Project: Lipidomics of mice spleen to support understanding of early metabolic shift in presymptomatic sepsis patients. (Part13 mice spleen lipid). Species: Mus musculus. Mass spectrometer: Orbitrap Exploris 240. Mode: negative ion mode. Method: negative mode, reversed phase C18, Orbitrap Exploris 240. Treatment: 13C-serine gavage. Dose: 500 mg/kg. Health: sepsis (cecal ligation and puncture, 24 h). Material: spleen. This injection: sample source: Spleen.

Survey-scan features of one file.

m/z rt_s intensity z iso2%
1273.226 177 3.6e6 - -
1311.200 177 2.6e6 1 48
1275.224 177 2.6e6 1 -
681.156 177 2.4e6 1 42
1289.277 177 2.3e6 - -
1308.202 177 2.1e6 1 -
725.122 178 2.2e7 1 42
737.016 178 2.7e6 - -
744.047 179 5.4e6 1 79
754.076 179 3.2e6 1 41
595.101 181 6.0e6 1 40
482.166 181 3.0e6 1 65
726.123 185 1.9e6 - -
482.166 187 3.0e6 1 68
518.142 187 2.2e6 1 86
206.973 187 2.1e6 - -
595.101 187 2.9e6 1 37
745.118 187 1.8e6 1 56
723.595 189 2.2e7 1 11
722.598 189 4.9e6 - -
393.277 189 2.7e6 1 35
325.184 189 2.2e6 1 5
311.169 189 2.2e6 1 4
473.270 190 2.2e6 1 5
671.099 191 4.8e6 1 45
582.141 191 3.5e6 - -
641.107 192 7.3e6 1 41
373.045 192 2.3e6 1 18
482.166 193 3.0e6 1 64
518.143 193 2.2e6 1 96
665.137 194 1.8e6 1 30
521.082 195 2.5e7 1 33
611.133 195 9.0e6 1 40
581.140 195 7.4e6 - -
725.125 195 5.9e6 1 41
647.109 195 5.0e6 1 66
700.021 195 3.0e6 1 70
681.096 195 2.5e6 1 33
583.138 195 2.4e6 1 16
657.137 195 2.4e6 1 34
710.050 195 1.8e6 1 49
674.128 195 1.6e6 1 38
445.084 196 1.0e8 1 25
535.135 196 1.0e7 1 33
571.111 196 7.8e6 1 61
680.057 196 5.0e6 1 41
202.079 196 3.6e6 1 -
449.079 196 2.4e6 1 -
651.103 197 2.0e7 1 35
670.028 197 1.1e7 1 69
659.999 197 5.9e6 1 98
663.995 197 2.1e6 1 18
717.105 201 1.7e6 1 48
521.083 208 5.0e7 1 30
611.133 208 1.4e7 1 39
727.098 208 1.4e7 1 45
746.026 208 9.0e6 1 77
647.109 208 5.7e6 1 73
674.129 208 3.7e6 1 43
756.054 208 3.4e6 1 54
202.079 208 3.3e6 1 -
657.138 208 3.2e6 1 42
567.088 208 3.0e6 1 40
671.098 208 2.5e6 1 53
1276.185 208 2.1e6 1 -
725.125 208 9.7e6 1 -
735.997 208 7.0e6 1 103
828.096 223 2.0e6 - -
803.139 223 1.6e6 - -
865.502 224 1.9e6 1 16
313.078 225 7.4e7 1 14
239.060 225 4.9e7 - -
719.149 225 9.7e6 1 84
297.047 225 6.6e6 - -
240.058 225 6.0e6 1 6
202.079 225 5.7e6 1 -
755.174 225 4.0e6 1 56
1420.263 225 3.0e6 1 -
224.027 225 2.7e6 - -
1437.315 225 2.2e6 1 -
225.025 225 2.0e6 - -
203.087 225 1.9e6 - -
729.178 225 1.4e8 1 53
387.097 225 3.5e7 1 18
223.028 225 2.0e7 - -
241.056 225 5.0e6 - -
1456.241 225 2.1e6 1 -
799.141 226 1.5e7 1 53
519.103 227 1.5e7 1 31
802.140 227 3.8e6 - -
447.064 227 2.6e6 1 30
669.120 228 1.9e6 1 40
808.037 229 4.6e6 1 -
818.065 229 4.2e6 1 86
810.034 229 5.1e6 1 47
755.115 233 1.9e6 1 52
774.039 233 1.6e6 1 83
595.101 234 7.4e6 1 39
206.973 236 3.1e6 1 2
841.502 236 1.6e6 1 13
715.126 237 4.2e6 1 54
803.104 242 2.2e6 1 62
444.106 242 1.8e6 1 89
595.101 242 3.0e7 1 42
641.107 242 2.2e6 1 39
731.066 242 1.9e6 1 59
505.051 242 1.8e6 1 29
721.126 243 2.1e6 1 77
817.502 244 3.0e6 1 12
655.159 246 1.9e6 1 51
818.065 247 2.5e6 1 76
739.156 250 4.8e6 1 38
758.080 250 2.0e6 1 67
748.052 250 2.2e6 1 101
793.502 257 3.6e6 1 15
916.007 262 2.7e6 1 55
914.009 262 2.3e6 1 -
905.113 263 2.6e6 1 59
803.105 265 2.0e6 1 60
743.139 265 2.9e7 1 57
671.099 265 9.5e6 1 50
831.113 265 2.3e6 1 56
850.037 265 2.1e6 1 90
875.142 265 1.6e6 1 64
769.502 266 3.6e6 1 13
755.096 267 9.9e6 1 44
763.992 267 5.3e6 1 103
774.021 267 4.1e6 1 66
727.102 267 1.8e6 1 50
803.196 286 2.0e8 1 63
239.060 286 1.6e8 - -
223.028 286 5.6e7 - -
313.078 286 2.8e7 1 12
240.059 286 2.1e7 1 6
387.097 286 1.8e7 1 18
241.056 286 1.5e7 - -
793.168 286 1.1e7 1 90
830.193 286 3.4e6 1 31
203.087 286 2.6e6 - -
820.186 286 2.5e6 1 69
202.079 286 8.4e6 1 -
224.027 286 7.5e6 1 6
225.025 286 5.1e6 - -
829.193 286 3.8e6 - -
297.047 286 2.4e6 1 18
902.115 287 2.2e6 1 64
873.159 289 1.3e7 1 59
892.084 290 3.8e6 1 91
884.053 291 5.3e6 1 49
882.055 291 4.5e6 1 -
819.517 291 2.0e6 1 14
789.144 296 2.8e7 1 61
671.099 296 1.9e7 1 47
743.139 296 1.7e7 1 58
905.113 296 5.3e6 1 55
779.116 296 1.7e6 1 86
916.007 297 4.0e6 1 49
914.009 297 3.3e6 1 -
924.037 297 2.2e6 1 83
563.130 308 1.7e6 1 35
795.517 309 2.4e6 1 14
714.054 310 9.5e6 1 65
695.130 310 8.0e6 1 36
724.083 310 6.9e6 1 38
704.026 310 4.3e6 1 91
738.135 310 1.9e6 1 39
728.108 310 1.8e6 1 71
708.021 310 1.6e6 1 19
409.311 311 3.0e6 1 5
789.144 311 2.7e6 1 56
868.003 317 6.2e6 1 -
779.115 318 1.1e7 1 87
878.032 318 8.3e6 1 88
870.001 318 7.1e6 1 42
743.139 318 1.0e8 1 57
857.131 318 8.4e6 1 -
202.079 318 4.1e6 1 -
789.144 318 2.9e6 1 57
806.134 319 8.4e6 1 58
859.107 319 8.0e6 1 71
771.517 320 4.6e6 1 13
888.061 320 3.1e6 1 57
806.497 322 1.7e6 1 27
893.155 325 5.7e6 1 71
832.099 325 2.2e6 1 81
813.175 325 6.2e6 1 46
822.070 325 3.2e6 1 105
857.518 332 4.2e6 1 15
888.061 333 2.5e6 1 55
743.139 333 2.1e7 1 57
859.105 333 7.5e6 1 63
878.032 333 6.2e6 1 86
857.132 333 3.6e6 1 -
868.003 333 2.9e6 1 -
779.115 333 2.7e6 1 90
806.135 333 2.3e6 1 59
870.001 334 3.3e6 1 52
1009.131 341 1.7e6 1 69
893.155 341 4.5e6 1 74
883.533 342 4.5e6 1 16
206.973 343 2.2e6 - -
743.139 345 3.0e6 1 49
782.497 345 2.2e6 1 18
829.115 345 1.6e6 1 51
874.560 346 1.6e6 1 17
893.155 350 8.2e6 1 76
803.105 350 3.0e6 1 60
1009.128 350 2.8e6 1 77
1007.148 350 1.9e6 1 -
1028.049 350 2.5e6 1 -
1030.047 351 2.8e6 1 41
769.148 353 2.7e6 1 45
743.139 358 1.7e7 1 58
806.135 358 2.8e6 1 61
789.144 359 1.7e7 1 60
859.106 359 7.3e6 1 67
857.132 359 7.2e6 1 -
779.116 359 5.7e6 1 87
870.001 359 5.5e6 1 56
878.032 359 5.1e6 1 98
868.003 359 4.7e6 1 -
800.544 359 2.1e6 1 -
845.146 364 3.3e6 1 51
797.165 365 5.4e6 1 61
719.149 365 2.1e6 1 80
746.169 365 2.0e6 1 56
850.560 366 6.6e6 1 18
966.103 366 3.8e6 1 89
786.507 366 2.2e6 1 18
611.133 366 8.5e6 1 43
976.134 366 1.9e6 1 73
729.178 367 9.0e7 1 51
521.082 367 1.2e7 1 28
947.178 367 1.2e7 1 -
593.122 367 2.8e6 1 39
950.177 368 4.7e6 1 21
895.206 368 2.8e6 - -
225.025 369 4.9e6 - -
313.078 369 4.5e7 1 15
223.028 369 4.5e7 - -
241.056 369 1.1e7 - -
224.027 369 5.8e6 1 11
387.097 369 4.3e6 1 21
939.160 369 2.2e6 1 81
203.087 369 1.8e6 - -
877.215 370 1.7e8 1 72
239.060 370 1.1e8 - -
240.058 370 1.4e7 1 7
867.186 370 1.0e7 1 107
949.177 370 8.2e6 - -
202.079 370 6.2e6 1 -
297.047 370 4.7e6 - -
903.211 370 3.0e6 1 62
896.204 370 2.4e6 1 -
893.154 371 3.9e6 1 63
894.205 371 2.9e6 - -
956.073 375 3.8e6 1 109
719.149 378 1.8e7 1 81
729.178 379 1.4e8 1 54
593.122 379 6.1e7 1 40
683.172 379 2.7e7 1 49
797.165 379 1.1e7 1 -
799.142 379 9.1e6 1 54
746.167 379 6.3e6 1 50
808.037 379 5.2e6 1 105
521.083 379 4.6e6 1 33
611.133 379 3.6e6 1 40
828.094 379 1.7e6 1 57
818.066 380 6.2e6 1 82
826.560 380 7.1e6 1 15
817.157 382 3.9e6 1 64
727.108 382 2.2e6 1 66
206.973 386 1.9e6 1 -
799.138 392 1.9e7 1 58
818.066 392 1.4e7 1 81
829.095 392 5.3e6 - -
749.167 392 2.0e6 - -
773.534 392 1.7e6 1 -
808.037 392 6.6e6 1 105
762.507 392 3.0e6 1 -
719.149 393 1.6e7 1 83
202.079 393 7.4e6 1 -
755.174 393 2.3e6 1 56
594.185 393 2.2e6 - -
203.087 393 2.0e6 - -
661.109 393 1.7e6 1 43
729.177 393 8.2e6 1 53
797.165 393 7.6e6 1 -
746.168 393 7.0e6 1 58
740.546 393 1.7e6 1 -
593.122 394 5.5e8 1 42
683.172 394 8.8e7 1 48
639.127 394 1.8e7 1 38
594.098 394 5.1e6 - -
521.082 394 4.2e6 1 33
828.094 395 8.1e6 - -
830.093 395 4.2e6 1 -
546.189 397 7.8e6 1 89
550.183 397 2.3e6 1 -
600.225 397 1.9e6 1 -
206.973 400 1.1e7 1 -
556.218 400 7.0e6 1 60
547.322 400 3.0e6 1 7
610.253 400 1.7e6 1 38
591.329 401 2.8e6 1 -
815.553 405 1.8e6 1 14
939.161 405 3.2e6 1 82
747.565 406 1.6e7 1 13
817.157 406 3.9e6 1 69
727.108 406 2.2e6 1 54
850.560 410 9.0e6 1 25
893.155 410 6.4e6 1 76
803.105 410 2.1e6 1 66
1007.148 412 1.8e6 1 76
750.529 414 3.6e6 1 12
876.575 422 1.8e6 1 16
834.528 423 9.7e6 1 20
906.118 429 3.0e6 1 90
898.087 429 2.6e6 1 48
896.089 430 2.3e6 1 -
776.544 430 8.1e6 1 12
887.193 430 6.6e6 1 57
953.536 435 1.7e6 1 18
885.549 436 3.3e7 1 16
826.560 439 3.7e7 1 15
762.508 441 8.6e6 1 16
894.547 441 2.1e6 1 14
746.512 445 2.3e6 - -
747.516 448 1.8e6 1 -
869.165 450 8.2e6 1 97
896.187 450 3.3e6 1 70
903.153 450 2.8e6 1 75
947.181 451 7.5e6 1 72
932.104 451 4.6e6 1 69
749.580 451 1.8e6 1 13
852.575 452 1.2e7 1 18
789.144 452 9.6e6 1 59
743.139 452 1.6e8 1 59
833.189 452 1.4e7 1 70
788.523 453 6.1e6 1 18
815.178 453 3.9e6 1 -
810.528 454 1.2e7 1 19
202.079 454 2.8e6 1 -
817.156 454 8.7e6 1 61
727.108 454 5.3e6 1 49
893.155 454 1.9e6 1 63
744.562 455 2.2e6 1 18
803.196 456 8.1e6 1 58
802.560 458 4.7e7 1 13
870.547 458 2.7e6 1 -
595.101 458 1.5e7 1 40
667.141 459 6.0e7 1 51
713.146 459 4.1e6 1 50
593.122 459 2.2e6 1 -
902.113 461 5.4e6 1 60
871.183 461 2.1e6 1 -
873.157 461 4.2e6 1 62
793.168 461 3.0e6 1 85
892.084 461 2.6e6 1 87
836.543 461 2.4e6 1 19
843.167 469 2.1e6 1 53
786.529 470 4.4e6 1 -
743.139 472 8.9e6 1 56
893.155 472 3.2e6 1 75
833.189 472 3.1e6 1 61
828.575 473 1.3e7 1 15
879.193 473 2.5e6 1 72
567.088 473 1.9e6 1 35
878.591 473 1.7e6 1 20
738.508 473 1.5e7 1 14
1042.120 478 4.7e6 1 45
1050.152 478 2.7e6 1 86
1040.122 478 4.0e6 1 -
1032.091 478 3.3e6 1 58
1031.093 478 2.2e6 - -
1021.197 479 1.0e7 1 85
1020.222 482 1.7e6 - -
223.028 483 1.9e7 - -
387.097 483 6.1e6 1 19
297.047 483 5.1e6 - -
977.230 483 2.5e6 1 76
225.025 483 2.0e6 - -
951.234 484 1.3e8 1 80
313.078 484 5.1e7 1 13
239.060 484 3.4e7 - -
941.205 484 9.0e6 1 109
240.059 484 4.4e6 - -
968.223 484 4.0e6 1 79
202.079 484 3.4e6 - -
241.056 484 3.2e6 - -
224.027 484 2.7e6 1 7
461.116 484 4.0e6 1 26
1030.093 485 2.4e6 - -
1019.221 485 1.6e6 - -
764.523 488 1.4e7 1 15
816.179 488 3.3e6 - -
743.139 490 1.4e8 1 60
833.189 490 1.6e7 1 64
869.165 490 8.9e6 1 100
797.603 490 5.0e6 1 15
